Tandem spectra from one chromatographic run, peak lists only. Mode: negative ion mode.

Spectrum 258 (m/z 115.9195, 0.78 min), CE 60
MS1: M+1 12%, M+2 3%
99.9244 100

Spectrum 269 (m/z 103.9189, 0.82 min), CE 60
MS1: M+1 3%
69.7901 5;
87.9238 86;
92.3445 7;
92.3605 6;
92.4598 5;
103.9187 100

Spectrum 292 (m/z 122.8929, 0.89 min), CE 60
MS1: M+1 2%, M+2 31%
52.5336 47;
53.3379 46;
55.1069 65;
66.6403 55;
79.1753 61;
87.9239 100;
92.3444 75

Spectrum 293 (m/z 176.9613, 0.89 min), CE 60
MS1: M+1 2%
61.9868 6;
88.9812 8;
94.9917 100;
132.9710 9

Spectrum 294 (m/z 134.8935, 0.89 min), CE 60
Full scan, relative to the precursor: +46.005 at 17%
66.9384 82;
106.0154 100

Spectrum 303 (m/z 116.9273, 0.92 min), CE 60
99.9244 100;
100.9244 10;
116.9273 14

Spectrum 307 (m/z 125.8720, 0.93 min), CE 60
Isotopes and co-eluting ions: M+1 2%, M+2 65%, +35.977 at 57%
66.6571 100;
70.5194 87;
81.1348 97;
81.7589 100;
90.2627 89

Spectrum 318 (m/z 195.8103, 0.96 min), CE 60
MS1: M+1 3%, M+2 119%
61.9869 24;
103.9189 100

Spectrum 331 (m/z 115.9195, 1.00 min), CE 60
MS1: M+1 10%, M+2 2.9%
99.9244 100

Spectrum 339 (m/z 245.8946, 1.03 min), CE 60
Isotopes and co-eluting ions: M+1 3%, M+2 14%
61.9869 100;
99.9243 7

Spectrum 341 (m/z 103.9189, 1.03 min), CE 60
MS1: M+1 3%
52.6098 4;
56.2167 4;
76.0502 5;
87.9238 68;
92.3425 7;
100.7396 5;
103.9188 100

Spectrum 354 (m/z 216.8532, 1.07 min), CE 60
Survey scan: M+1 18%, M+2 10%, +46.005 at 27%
61.9869 100;
99.9241 23;
124.8900 100

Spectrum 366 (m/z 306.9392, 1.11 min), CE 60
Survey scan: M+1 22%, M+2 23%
61.9869 100

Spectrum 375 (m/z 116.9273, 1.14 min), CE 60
99.9244 100;
100.9245 10;
116.9273 14

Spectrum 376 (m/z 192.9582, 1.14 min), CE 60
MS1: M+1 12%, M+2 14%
61.9869 100

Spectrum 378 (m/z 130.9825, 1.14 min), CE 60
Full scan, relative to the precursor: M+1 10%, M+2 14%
61.9869 56;
74.9923 100;
75.9934 9;
102.9872 17

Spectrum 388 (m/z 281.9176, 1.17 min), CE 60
61.9869 100;
92.3441 5;
138.9354 5

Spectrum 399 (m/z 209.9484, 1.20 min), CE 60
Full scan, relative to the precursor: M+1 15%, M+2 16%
61.9869 100

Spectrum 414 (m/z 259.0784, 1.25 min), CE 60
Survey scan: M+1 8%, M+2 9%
61.9870 87;
74.9924 87;
83.9929 77;
114.9871 83;
129.9987 92;
141.0231 79;
183.0606 100;
231.7996 80

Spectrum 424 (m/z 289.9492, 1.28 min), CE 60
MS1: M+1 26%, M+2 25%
61.9869 100;
102.9873 4

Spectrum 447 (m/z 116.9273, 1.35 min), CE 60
99.9244 100;
100.9245 8;
116.9273 15

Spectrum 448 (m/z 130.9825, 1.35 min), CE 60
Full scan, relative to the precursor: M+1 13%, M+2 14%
61.9870 100;
66.8877 4;
74.9923 53;
92.3428 7;
106.6715 4;
117.6363 4

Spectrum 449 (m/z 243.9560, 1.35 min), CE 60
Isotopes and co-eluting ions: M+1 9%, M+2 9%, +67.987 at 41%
61.9869 100;
102.9872 38;
103.9887 4;
118.9649 5;
160.9780 6

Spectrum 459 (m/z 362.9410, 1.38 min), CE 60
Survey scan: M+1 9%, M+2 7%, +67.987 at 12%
61.9870 100;
129.0852 90;
188.9807 94;
303.2563 88

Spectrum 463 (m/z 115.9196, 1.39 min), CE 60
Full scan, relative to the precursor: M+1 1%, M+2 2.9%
99.9244 100

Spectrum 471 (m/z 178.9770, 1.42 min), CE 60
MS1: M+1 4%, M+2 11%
60.2151 13;
61.9869 20;
90.9966 100;
94.9915 63

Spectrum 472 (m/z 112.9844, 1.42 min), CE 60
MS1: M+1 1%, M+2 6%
54.5098 69;
55.3655 70;
87.8180 88;
92.3414 100

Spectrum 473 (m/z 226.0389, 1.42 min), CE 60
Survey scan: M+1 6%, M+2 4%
61.9868 5;
79.9559 17;
80.9637 100;
102.9873 5

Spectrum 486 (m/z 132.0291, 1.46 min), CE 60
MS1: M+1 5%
51.3822 21;
53.3987 22;
64.0874 21;
64.6477 21;
88.0391 100;
92.3447 34;
120.6128 29;
127.2442 26

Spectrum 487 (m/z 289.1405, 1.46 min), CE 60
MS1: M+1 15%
73.9704 81;
127.8692 97;
159.1137 95;
258.0375 100

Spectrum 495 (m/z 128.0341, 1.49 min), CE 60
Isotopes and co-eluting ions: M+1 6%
60.2446 47;
64.3999 56;
67.3495 51;
86.4439 56;
92.3429 100

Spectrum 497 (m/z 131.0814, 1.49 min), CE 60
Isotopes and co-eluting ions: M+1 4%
53.7345 41;
59.2948 46;
61.5842 45;
64.2693 39;
64.9536 44;
71.0124 60;
88.0392 100;
121.3374 45

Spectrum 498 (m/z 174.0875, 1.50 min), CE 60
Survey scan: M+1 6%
59.8923 11;
90.9699 49;
105.8528 10;
118.9648 81;
119.0658 11;
126.0610 12;
131.0816 100

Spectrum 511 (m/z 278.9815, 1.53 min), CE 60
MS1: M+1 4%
52.5739 83;
61.0602 74;
90.0504 100;
106.8283 94;
121.6293 96;
202.2504 95

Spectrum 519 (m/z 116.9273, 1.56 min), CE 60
99.9244 100;
100.9244 9;
116.9272 14

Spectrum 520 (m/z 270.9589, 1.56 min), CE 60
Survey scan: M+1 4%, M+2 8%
50.9932 8;
69.0331 15;
79.9561 100;
80.9636 51;
267.9749 13

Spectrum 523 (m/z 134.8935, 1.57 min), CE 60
54.7956 58;
79.9559 100;
82.0088 59;
92.3425 83;
111.3331 69;
113.6991 61;
119.6202 65;
122.6213 72;
127.5446 63

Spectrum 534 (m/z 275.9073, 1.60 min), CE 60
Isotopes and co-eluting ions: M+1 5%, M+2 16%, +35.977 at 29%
50.0377 41;
80.9635 76;
86.0802 42;
127.8688 100

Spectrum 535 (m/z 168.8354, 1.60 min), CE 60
61.9869 100;
79.9560 13;
122.8930 92

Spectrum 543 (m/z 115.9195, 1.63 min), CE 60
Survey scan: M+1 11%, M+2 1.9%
99.9245 100

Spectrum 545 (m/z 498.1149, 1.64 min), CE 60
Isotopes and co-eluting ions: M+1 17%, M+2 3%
54.0803 20;
65.0130 100;
80.9637 97;
107.0351 26;
134.0463 54;
185.8895 27

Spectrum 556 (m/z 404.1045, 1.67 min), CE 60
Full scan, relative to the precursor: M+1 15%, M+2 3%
61.9869 100

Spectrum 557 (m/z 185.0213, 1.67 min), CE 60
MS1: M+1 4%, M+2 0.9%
61.9868 4;
78.9576 100

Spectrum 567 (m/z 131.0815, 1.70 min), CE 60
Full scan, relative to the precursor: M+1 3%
53.5687 62;
61.1472 60;
91.1693 69;
92.3419 100;
113.7380 66

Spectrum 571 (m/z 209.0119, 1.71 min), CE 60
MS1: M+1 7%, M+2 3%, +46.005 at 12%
61.9870 100;
73.0343 5;
79.9558 41;
80.9638 55;
113.8945 5;
152.9347 4;
171.1203 4

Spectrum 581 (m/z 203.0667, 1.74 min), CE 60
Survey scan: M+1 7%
69.9127 23;
74.0230 20;
79.9559 100;
80.9637 41

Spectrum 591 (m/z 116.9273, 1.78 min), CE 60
99.9244 100;
100.9245 9;
116.9272 15

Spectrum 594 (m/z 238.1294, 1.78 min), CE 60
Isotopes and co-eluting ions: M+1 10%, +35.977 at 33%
63.2363 15;
64.8527 15;
77.2980 17;
79.9559 100;
80.9636 31

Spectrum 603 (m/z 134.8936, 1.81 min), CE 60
68.9120 89;
77.0930 92;
99.0457 100

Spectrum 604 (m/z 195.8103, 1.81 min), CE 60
61.9869 32;
103.9188 100

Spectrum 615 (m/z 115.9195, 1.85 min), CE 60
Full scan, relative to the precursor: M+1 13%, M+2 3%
99.9244 100

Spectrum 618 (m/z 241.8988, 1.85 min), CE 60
61.9869 20;
103.9189 100

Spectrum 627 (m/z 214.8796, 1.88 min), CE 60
61.9869 88;
103.9187 5;
122.8929 100;
144.0080 7

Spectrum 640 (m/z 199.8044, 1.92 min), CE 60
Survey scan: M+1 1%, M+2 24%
61.9869 100;
114.9500 14;
123.5081 4

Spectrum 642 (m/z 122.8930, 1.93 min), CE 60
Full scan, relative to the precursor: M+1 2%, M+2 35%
51.6509 57;
52.5586 75;
81.9151 73;
87.9237 100;
96.3255 71

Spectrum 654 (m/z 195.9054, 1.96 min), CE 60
61.9869 27;
103.9189 100

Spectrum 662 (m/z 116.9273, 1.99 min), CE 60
99.9244 100;
100.9245 9;
116.9273 17

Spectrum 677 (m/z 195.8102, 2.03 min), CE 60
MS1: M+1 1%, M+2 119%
61.9869 25;
103.9188 100

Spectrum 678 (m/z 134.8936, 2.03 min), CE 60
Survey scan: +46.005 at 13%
59.5051 99;
59.7204 84;
70.4318 99;
78.6258 94;
79.9054 91;
101.0513 91;
107.2885 87;
111.3858 100

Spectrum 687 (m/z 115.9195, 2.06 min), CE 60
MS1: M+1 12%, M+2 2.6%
99.9244 100

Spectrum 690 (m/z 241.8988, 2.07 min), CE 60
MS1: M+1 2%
61.9869 20;
103.9188 100

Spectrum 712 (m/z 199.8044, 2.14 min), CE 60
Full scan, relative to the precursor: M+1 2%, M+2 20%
53.0095 4;
61.9869 100;
80.0744 4;
90.9367 5;
114.9502 8;
151.9540 6

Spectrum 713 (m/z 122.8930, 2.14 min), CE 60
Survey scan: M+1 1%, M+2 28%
51.9084 32;
56.8606 37;
58.4740 39;
60.7677 36;
60.8455 39;
78.2030 34;
87.9238 100;
106.2046 40

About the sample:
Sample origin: Rattus norvegicus
MS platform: Thermo Q Exactive Orbitrap
Material: feces
Dose: 0.07875 g/kg body weight
Treatment: Rhododendron molle extract
Health: CCl4-induced liver fibrosis
Time: 2 weeks
Project: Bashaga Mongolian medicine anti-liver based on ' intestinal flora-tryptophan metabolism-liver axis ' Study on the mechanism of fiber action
